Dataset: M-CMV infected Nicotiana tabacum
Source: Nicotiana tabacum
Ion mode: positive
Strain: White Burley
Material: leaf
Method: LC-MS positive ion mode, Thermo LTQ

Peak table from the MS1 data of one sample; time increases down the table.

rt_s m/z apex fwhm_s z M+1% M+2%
216 611.7 2.5e4 4 - - -
216 240.2 2.2e4 3 - - -
216 616.5 2.2e4 2 - - -
216 686.8 2.2e4 2 - - -
216 228.1 2.0e4 2 - - -
216 450.7 2.0e4 4 - - -
216 329.3 1.9e4 5 - - -
216 519.2 1.9e4 7 - - -
216 419.3 1.7e4 3 - - -
216 297.3 1.6e4 2 - - -
216 358.4 1.5e4 3 - - -
216 317.3 1.5e4 3 - - -
216 482.0 1.4e4 5 - - -
216 870.4 1.4e4 3 - - -
216 409.4 1.3e4 2 - - -
216 476.4 1.3e4 3 - - -
216 716.2 1.2e4 2 1 64 -
216 311.4 1.2e4 4 - - -
216 443.4 1.2e4 3 - - -
216 399.5 1.1e4 7 - - -
216 453.4 1.1e4 5 - - -
216 501.5 1.1e4 3 - - -
216 422.3 1.0e4 3 - - -
216 636.5 1.0e4 3 - - -
217 376.7 5.8e4 2 - - -
217 420.3 4.1e4 1 - - -
217 330.3 3.0e4 2 - - -
217 610.3 2.8e4 4 - - -
217 520.3 2.8e4 2 - - -
217 579.3 2.5e4 3 - - -
217 538.4 2.3e4 2 - - -
217 541.5 2.2e4 1 - - -
217 359.4 2.0e4 2 - - -
217 226.2 2.0e4 4 - - -
217 221.1 1.8e4 3 - - -
217 341.3 1.6e4 3 - - -
217 764.8 1.6e4 3 - - -
217 429.5 1.3e4 2 - - -
217 254.1 1.3e4 3 - - -
217 653.5 1.2e4 2 - - -
